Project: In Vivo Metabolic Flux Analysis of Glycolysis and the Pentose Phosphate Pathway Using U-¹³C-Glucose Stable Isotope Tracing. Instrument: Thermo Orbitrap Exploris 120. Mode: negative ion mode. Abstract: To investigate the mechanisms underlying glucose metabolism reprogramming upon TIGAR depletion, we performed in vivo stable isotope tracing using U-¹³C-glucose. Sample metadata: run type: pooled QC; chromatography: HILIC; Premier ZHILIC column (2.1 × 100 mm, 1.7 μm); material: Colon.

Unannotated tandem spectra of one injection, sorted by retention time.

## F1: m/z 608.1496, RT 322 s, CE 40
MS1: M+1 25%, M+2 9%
- (59.0138,32)
- (96.9604,214)
- (201.0719,387)
- (202.0788,999)
- (203.0872,810)
- (254.9974,25)
- (259.0135,31)
- (444.0780,36)
- (536.6821,31)
- (608.1522,324)

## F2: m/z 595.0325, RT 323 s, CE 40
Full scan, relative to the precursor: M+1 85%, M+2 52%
- (53.9696,28)
- (78.9590,30)
- (93.9541,29)
- (112.8407,30)
- (138.9235,32)
- (201.0713,430)
- (202.0788,999)
- (202.1035,50)
- (203.0868,886)

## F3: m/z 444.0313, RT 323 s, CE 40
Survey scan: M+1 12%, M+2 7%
- (76.0526,28)
- (78.9591,90)
- (110.9855,83)
- (132.0306,85)
- (201.0717,464)
- (202.0788,999)
- (203.0869,893)
- (226.2399,26)
- (243.7581,26)
- (273.0382,230)

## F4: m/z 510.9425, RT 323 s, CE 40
- (52.0249,30)
- (183.8995,71)
- (201.0712,511)
- (202.0788,999)
- (202.8947,55)
- (203.0869,839)
- (227.8894,47)
- (234.2380,33)
- (273.8942,54)
- (317.8844,91)
- (377.9056,362)
- (510.9500,57)

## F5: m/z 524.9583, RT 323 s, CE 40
- (138.0625,34)
- (185.9166,31)
- (201.0716,450)
- (201.8900,32)
- (202.0788,999)
- (203.0531,38)
- (203.0872,921)
- (269.9007,98)
- (377.9071,54)
- (391.9202,128)
- (427.7289,34)
- (524.9611,37)

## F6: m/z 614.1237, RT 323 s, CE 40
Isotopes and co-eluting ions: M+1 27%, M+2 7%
- (78.9591,903)
- (96.9697,617)
- (111.0203,114)
- (138.9803,26)
- (150.9807,56)
- (201.0714,349)
- (202.0788,907)
- (202.1034,41)
- (203.0871,671)
- (211.0013,82)
- (280.0242,25)
- (323.0289,999)
- (570.1311,28)

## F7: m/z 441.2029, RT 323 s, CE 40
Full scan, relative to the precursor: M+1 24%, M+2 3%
- (96.9604,51)
- (201.0715,478)
- (202.0788,999)
- (203.0520,37)
- (203.0874,959)
- (254.1571,36)
- (294.1523,34)
- (441.2025,443)

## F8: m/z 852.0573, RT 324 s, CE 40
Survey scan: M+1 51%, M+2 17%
- (78.9590,59)
- (201.0713,440)
- (202.0537,41)
- (202.0788,999)
- (203.0870,711)
- (224.8462,29)
- (342.4209,31)
- (495.3303,30)
- (596.9742,75)

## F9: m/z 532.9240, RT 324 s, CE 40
- (115.1242,28)
- (201.0720,394)
- (202.0788,999)
- (203.0871,858)
- (233.9520,60)
- (293.0596,28)

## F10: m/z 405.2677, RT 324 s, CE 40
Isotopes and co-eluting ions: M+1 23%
- (53.9643,28)
- (78.9595,67)
- (80.9654,346)
- (132.9061,51)
- (201.0712,447)
- (202.0788,999)
- (203.0874,908)
- (405.2675,89)

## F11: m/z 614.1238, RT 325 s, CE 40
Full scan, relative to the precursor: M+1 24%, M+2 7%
- (78.9591,174)
- (88.9970,23)
- (96.9697,65)
- (170.9255,32)
- (176.0304,27)
- (201.0716,396)
- (202.0564,33)
- (202.0788,999)
- (202.1033,32)
- (203.0869,832)
- (229.7446,25)
- (242.8145,26)
- (290.3009,26)
- (323.0278,71)
- (324.0310,31)
- (325.0350,68)
- (606.8055,30)

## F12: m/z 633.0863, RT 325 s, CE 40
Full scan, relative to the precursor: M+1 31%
- (78.9591,53)
- (110.0363,29)
- (134.0479,49)
- (201.0713,487)
- (202.0540,31)
- (202.0788,999)
- (203.0868,927)

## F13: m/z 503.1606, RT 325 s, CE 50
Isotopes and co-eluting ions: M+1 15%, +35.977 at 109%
- (74.9258,34)
- (78.9592,55)
- (201.0716,463)
- (202.0583,22)
- (202.0788,999)
- (203.0869,949)
- (313.7248,36)
- (338.8866,40)

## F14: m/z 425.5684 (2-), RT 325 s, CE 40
- (71.0141,77)
- (78.9591,668)
- (96.9699,50)
- (134.0473,224)
- (158.9262,66)
- (178.8845,68)
- (196.8951,136)
- (197.8952,99)
- (198.8948,194)
- (201.0712,461)
- (202.0788,999)
- (203.0871,799)
- (225.1933,44)
- (244.8661,36)
- (286.6699,31)
- (315.0219,54)
- (339.0779,38)
- (343.2649,33)
- (382.5482,42)
- (686.1328,37)

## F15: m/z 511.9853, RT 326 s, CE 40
- (69.0447,37)
- (78.9591,356)
- (111.0205,56)
- (138.9095,46)
- (155.9030,148)
- (171.8984,97)
- (180.8998,56)
- (180.9348,91)
- (182.9581,33)
- (201.0709,485)
- (202.0788,911)
- (203.0866,999)
- (224.9258,124)
- (226.9033,60)
- (268.9146,170)
- (285.9283,60)
- (286.9251,406)
- (397.9575,68)

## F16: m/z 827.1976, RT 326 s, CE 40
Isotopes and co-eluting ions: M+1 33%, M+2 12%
- (78.9591,810)
- (96.9696,463)
- (111.0202,117)
- (138.9808,51)
- (150.9805,52)
- (201.0708,228)
- (202.0788,680)
- (203.0865,603)
- (211.0019,95)
- (280.0236,34)
- (322.9795,50)
- (323.0285,999)

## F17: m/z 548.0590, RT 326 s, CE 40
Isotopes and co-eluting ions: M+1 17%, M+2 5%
- (79.9576,61)
- (124.0076,999)
- (201.0713,262)
- (202.0788,685)
- (203.0869,581)
- (224.0235,455)
- (499.9368,26)

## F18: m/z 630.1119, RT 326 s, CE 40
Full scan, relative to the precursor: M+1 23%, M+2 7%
- (60.9818,34)
- (68.0514,34)
- (78.9591,292)
- (96.9697,216)
- (111.0205,55)
- (201.0719,402)
- (202.0788,999)
- (203.0868,868)
- (209.1105,38)
- (323.0291,383)

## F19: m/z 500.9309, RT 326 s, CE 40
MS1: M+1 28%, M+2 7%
- (73.9002,33)
- (78.9590,296)
- (96.9702,49)
- (111.0202,49)
- (116.9286,118)
- (194.9064,57)
- (196.8961,98)
- (201.0712,374)
- (202.0788,999)
- (203.0873,786)
- (240.8666,492)
- (256.8618,288)
- (323.0302,66)
- (352.8849,70)
- (482.9237,136)
- (500.9333,92)

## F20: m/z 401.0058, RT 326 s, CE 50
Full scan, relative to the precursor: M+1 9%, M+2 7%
- (78.9591,285)
- (173.1316,44)
- (201.0717,544)
- (202.0579,31)
- (202.0788,999)
- (203.0872,916)

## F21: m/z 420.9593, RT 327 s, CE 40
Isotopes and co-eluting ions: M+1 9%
- (78.9589,178)
- (80.9653,48)
- (96.9602,25)
- (150.1041,28)
- (176.8896,303)
- (177.8962,39)
- (178.9050,194)
- (194.9004,999)
- (194.9362,29)
- (201.0716,339)
- (202.0788,737)
- (202.1028,43)
- (203.0868,718)
- (247.7289,28)
- (327.8320,25)
- (420.9615,122)

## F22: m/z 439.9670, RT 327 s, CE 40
- (54.0369,37)
- (77.0404,38)
- (78.9590,370)
- (96.9310,37)
- (111.0203,160)
- (155.9040,54)
- (165.8886,53)
- (169.9186,50)
- (196.8936,74)
- (201.0713,456)
- (202.0788,999)
- (203.0868,904)
- (213.9086,114)
- (237.9107,38)
- (239.9228,50)
- (265.9146,157)
- (267.9191,40)
- (283.9523,41)
- (285.9290,52)
- (327.9413,125)
- (379.9486,198)
- (397.9587,204)

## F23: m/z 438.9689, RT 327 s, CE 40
- (77.9392,36)
- (78.9593,149)
- (111.0203,143)
- (154.9051,115)
- (195.8960,51)
- (201.0712,475)
- (202.0788,999)
- (203.0867,911)
- (264.9170,88)
- (378.9504,158)
- (396.9595,90)

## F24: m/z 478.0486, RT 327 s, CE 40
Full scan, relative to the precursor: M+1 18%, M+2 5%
- (78.9592,216)
- (96.9698,112)
- (201.0716,392)
- (202.0788,999)
- (203.0868,865)
- (302.0061,39)
- (323.0293,132)
- (345.0111,75)
- (351.1689,35)

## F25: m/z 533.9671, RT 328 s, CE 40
- (201.0713,481)
- (202.0788,999)
- (202.1035,28)
- (203.0870,860)
- (220.1021,18)

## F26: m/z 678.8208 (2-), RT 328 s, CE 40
- (59.2726,15)
- (81.4105,16)
- (109.9113,15)
- (113.5640,16)
- (118.9547,17)
- (119.6479,16)
- (128.0360,19)
- (201.0715,429)
- (202.0540,21)
- (202.0788,940)
- (203.0869,999)
- (219.0820,26)
- (233.2924,15)
- (350.6887,16)
- (398.1192,18)
- (678.8198,35)
- (696.0347,17)
- (751.4808,21)

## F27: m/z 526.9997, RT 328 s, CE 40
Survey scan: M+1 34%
- (201.0714,483)
- (202.0536,33)
- (202.0788,999)
- (202.1036,28)
- (203.0870,907)
- (414.4831,17)

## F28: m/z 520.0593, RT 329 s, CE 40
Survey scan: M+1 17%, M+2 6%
- (68.0289,20)
- (78.9594,42)
- (88.0410,17)
- (96.9698,24)
- (135.9150,20)
- (174.0421,27)
- (201.0714,477)
- (202.0537,33)
- (202.0788,993)
- (202.1037,26)
- (203.0870,999)
- (219.0839,22)
- (247.1596,17)
- (251.0791,18)
- (323.0291,43)
- (332.0566,18)

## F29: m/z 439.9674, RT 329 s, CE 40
- (64.8914,21)
- (135.8884,19)
- (201.0715,525)
- (202.0537,32)
- (202.0788,999)
- (202.1035,45)
- (203.0871,903)

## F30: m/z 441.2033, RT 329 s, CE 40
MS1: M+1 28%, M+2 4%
- (201.0716,487)
- (202.0788,999)
- (202.1033,32)
- (203.0871,930)
- (219.0815,27)
- (333.2667,17)
- (352.3169,18)
- (356.7146,18)
- (398.9586,16)
- (441.2019,192)

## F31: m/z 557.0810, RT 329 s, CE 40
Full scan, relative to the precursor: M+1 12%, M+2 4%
- (67.0603,16)
- (69.9539,16)
- (78.9593,110)
- (116.9290,19)
- (158.9261,29)
- (189.9123,18)
- (201.0717,423)
- (202.0543,17)
- (202.0788,999)
- (203.0871,892)
- (219.0827,31)
- (346.0547,52)
- (490.8720,16)
- (557.0763,43)

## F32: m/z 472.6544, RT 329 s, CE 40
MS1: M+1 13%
- (58.0298,18)
- (78.9595,16)
- (100.1043,17)
- (190.1492,18)
- (201.0716,433)
- (202.0538,28)
- (202.0788,999)
- (202.1037,38)
- (203.0521,26)
- (203.0867,897)

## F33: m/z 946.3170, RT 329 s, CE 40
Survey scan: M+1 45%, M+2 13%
- (87.0089,23)
- (168.0187,18)
- (201.0713,499)
- (202.0536,23)
- (202.0788,993)
- (202.1554,17)
- (203.0869,999)
- (219.0814,35)
- (236.0020,19)
- (290.0859,18)
- (334.0869,19)
- (450.6699,18)
- (655.2183,48)
- (883.4055,21)

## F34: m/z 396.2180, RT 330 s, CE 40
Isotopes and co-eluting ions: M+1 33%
- (78.9593,22)
- (201.0503,35)
- (201.0718,469)
- (202.0788,999)
- (202.1031,26)
- (203.0871,862)
- (219.0807,22)
- (275.8635,18)
- (320.0295,18)
- (396.2177,116)

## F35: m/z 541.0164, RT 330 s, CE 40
- (69.9790,19)
- (78.9592,50)
- (115.1058,19)
- (201.0715,488)
- (202.0257,22)
- (202.0788,999)
- (203.0540,19)
- (203.0870,997)
- (278.9355,38)

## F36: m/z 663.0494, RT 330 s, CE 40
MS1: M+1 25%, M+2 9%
- (62.9641,35)
- (78.9591,485)
- (96.9630,28)
- (96.9697,190)
- (100.1224,28)
- (111.0203,172)
- (157.9762,31)
- (158.9255,376)
- (174.9800,80)
- (201.0716,476)
- (202.0788,999)
- (203.0872,836)
- (235.0018,48)
- (256.2485,27)
- (272.9574,74)
- (305.0194,41)
- (323.0296,240)
- (384.9858,94)
- (402.9963,230)
- (609.9079,36)
- (611.9512,32)
- (663.0471,47)

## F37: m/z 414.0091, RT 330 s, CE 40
- (59.0139,54)
- (59.9538,30)
- (99.9773,30)
- (160.8966,31)
- (201.0710,441)
- (202.0788,999)
- (203.0869,874)
- (235.9748,51)
- (384.4614,27)

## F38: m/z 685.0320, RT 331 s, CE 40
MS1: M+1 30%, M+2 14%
- (65.8912,29)
- (78.9592,136)
- (96.9695,26)
- (201.0714,399)
- (202.0544,33)
- (202.0788,999)
- (203.0870,921)
- (241.7994,33)
- (304.2124,26)
- (424.9792,92)
- (431.6570,31)
- (515.6666,27)

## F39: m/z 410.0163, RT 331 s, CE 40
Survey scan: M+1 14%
- (78.9590,185)
- (122.9853,148)
- (134.9858,32)
- (174.9817,45)
- (192.9165,31)
- (201.0717,470)
- (202.0539,36)
- (202.0580,16)
- (202.0788,999)
- (203.0870,923)
- (243.0183,46)
- (286.0250,41)
- (410.0166,66)

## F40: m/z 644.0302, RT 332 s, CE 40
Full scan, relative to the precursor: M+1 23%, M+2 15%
- (78.9591,798)
- (96.9697,202)
- (145.8335,28)
- (181.9114,26)
- (201.0717,373)
- (202.0542,34)
- (202.0788,999)
- (203.0872,850)
- (256.9019,74)
- (282.0380,124)
- (300.0492,145)
- (347.9921,29)
- (393.0695,34)
- (416.4485,31)
- (417.9728,118)
- (510.9934,91)
- (601.0236,149)
- (644.0295,365)

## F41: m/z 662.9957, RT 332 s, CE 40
- (62.9643,38)
- (78.9590,999)
- (96.9697,261)
- (111.0099,34)
- (111.0199,231)
- (158.9254,606)
- (174.9801,170)
- (201.0713,276)
- (202.0788,641)
- (203.0865,537)
- (211.0012,32)
- (217.8582,57)
- (233.8535,184)
- (235.0019,59)
- (251.8638,53)
- (258.8483,45)
- (265.9161,33)
- (272.9577,82)
- (275.8644,77)
- (305.0193,37)
- (323.0289,352)
- (339.0133,53)
- (384.9838,96)
- (402.9945,442)
- (416.9059,68)
- (458.9153,53)
- (459.9131,315)
- (477.9225,80)

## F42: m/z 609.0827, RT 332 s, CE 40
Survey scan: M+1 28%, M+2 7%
- (78.9591,999)
- (80.9633,72)
- (96.9697,169)
- (111.0200,108)
- (158.9256,482)
- (160.9292,75)
- (174.9805,31)
- (176.9361,82)
- (201.0714,182)
- (202.0788,394)
- (203.0869,357)
- (272.9569,118)
- (274.9612,33)
- (275.9655,22)
- (282.0380,34)
- (283.0411,37)
- (284.0443,47)
- (285.0485,110)
- (323.0303,29)
- (364.0095,26)
- (365.0147,45)
- (384.9850,128)
- (385.9869,32)
- (386.9883,41)
- (387.9920,55)
- (402.9944,32)
- (406.0012,27)
- (609.0835,628)

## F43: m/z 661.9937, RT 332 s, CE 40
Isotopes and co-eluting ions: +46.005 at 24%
- (78.9589,151)
- (128.1370,28)
- (158.9252,63)
- (201.0713,501)
- (202.0542,47)
- (202.0788,999)
- (203.0872,850)
- (216.8606,143)
- (232.8569,130)
- (250.8672,123)
- (274.8665,127)
- (292.0244,28)
- (415.9084,89)
- (458.9149,570)
- (476.9269,82)
- (661.9975,44)

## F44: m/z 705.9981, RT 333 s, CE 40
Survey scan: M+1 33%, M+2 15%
- (78.9592,604)
- (111.0205,86)
- (158.9263,214)
- (164.9053,84)
- (178.8847,502)
- (179.8926,70)
- (180.9001,205)
- (196.8950,999)
- (201.0715,365)
- (202.0788,881)
- (203.0870,786)
- (226.8604,249)
- (242.8560,928)
- (243.8642,85)
- (244.8717,83)
- (268.8723,79)
- (272.9576,75)
- (274.9086,61)
- (285.8765,61)
- (354.8724,118)
- (356.8870,60)
- (402.9949,297)
- (422.9565,101)
- (445.9361,65)
- (466.8980,73)
- (468.9131,403)
- (502.9217,232)
- (669.9777,136)

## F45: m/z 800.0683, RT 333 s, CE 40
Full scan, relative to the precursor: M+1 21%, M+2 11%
- (78.9591,999)
- (96.9698,197)
- (111.0202,50)
- (158.9253,149)
- (176.9390,37)
- (180.9080,70)
- (198.9176,156)
- (201.0713,474)
- (201.8914,33)
- (202.0788,998)
- (203.0869,867)
- (207.0705,34)
- (216.9285,45)
- (240.9289,141)
- (272.9572,60)
- (282.0376,189)
- (300.0486,60)
- (300.9503,41)
- (384.9839,58)
- (401.9971,116)
- (402.9948,39)
- (424.9787,64)
- (434.0293,35)
- (444.0051,47)
- (450.1504,35)
- (585.0562,47)
- (606.0737,363)
- (628.0555,988)

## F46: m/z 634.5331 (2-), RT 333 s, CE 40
- (55.7089,28)
- (61.5352,34)
- (78.9591,442)
- (83.1049,29)
- (96.9696,75)
- (158.9260,119)
- (176.9363,42)
- (201.0715,474)
- (202.0788,999)
- (202.1030,35)
- (203.0869,894)
- (216.8595,37)
- (233.8547,98)
- (250.8662,50)
- (258.8474,48)
- (272.9561,65)
- (275.8645,68)
- (282.0395,85)
- (384.9839,51)
- (416.9072,55)
- (458.9164,117)
- (459.9135,158)
- (477.9283,38)
- (606.0753,222)
- (607.0802,35)

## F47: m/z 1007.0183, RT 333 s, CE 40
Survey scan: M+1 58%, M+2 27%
- (78.9593,38)
- (158.9273,30)
- (201.0281,35)
- (201.0719,494)
- (202.0538,48)
- (202.0788,999)
- (202.1032,45)
- (203.0871,818)
- (217.8598,67)
- (233.8542,179)
- (239.0534,33)
- (251.8648,72)
- (258.8482,55)
- (275.8645,58)
- (321.9607,34)
- (410.8415,27)
- (416.9064,88)
- (459.9130,267)
- (477.9254,45)
- (527.7222,31)
- (606.7979,46)
- (631.9246,51)
- (662.9969,299)

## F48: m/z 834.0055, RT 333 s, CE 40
- (78.9595,140)
- (78.9643,32)
- (119.8327,31)
- (158.9258,68)
- (201.0718,476)
- (202.0542,39)
- (202.0788,999)
- (203.0869,913)
- (216.8609,29)
- (217.8594,52)
- (232.8539,33)
- (233.8538,188)
- (251.8648,79)
- (258.8473,33)
- (265.9166,39)
- (275.8650,131)
- (305.8755,33)
- (347.8892,53)
- (416.9061,136)
- (458.9174,40)
- (459.9130,380)
- (477.9266,86)
- (571.3289,32)
- (631.9269,53)
- (662.9926,248)

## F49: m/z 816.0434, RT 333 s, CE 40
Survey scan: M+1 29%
- (78.9592,368)
- (82.8708,29)
- (96.9698,78)
- (144.1321,30)
- (148.9679,27)
- (158.9252,151)
- (176.9358,49)
- (201.0714,429)
- (202.0788,999)
- (203.0870,844)
- (272.9583,48)
- (282.0400,70)
- (300.0496,35)
- (362.0055,52)
- (384.9853,37)
- (606.0748,380)
- (644.0289,113)
- (767.5534,27)

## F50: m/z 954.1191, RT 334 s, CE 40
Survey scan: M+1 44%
- (78.9592,886)
- (96.9700,162)
- (111.0206,95)
- (158.9257,492)
- (174.9815,38)
- (176.9364,94)
- (201.0717,456)
- (202.0788,916)
- (203.0873,824)
- (272.9578,172)
- (282.0401,126)
- (323.0302,59)
- (362.0038,41)
- (384.9852,135)
- (402.9944,78)
- (606.0756,999)

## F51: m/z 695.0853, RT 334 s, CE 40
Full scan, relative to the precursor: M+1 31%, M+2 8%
- (78.9591,858)
- (92.0257,17)
- (96.9697,348)
- (135.0314,175)
- (138.9800,20)
- (150.9803,43)
- (192.9906,25)
- (201.0711,92)
- (202.0788,199)
- (203.0869,198)
- (211.0015,60)
- (347.0402,999)
- (427.0041,25)
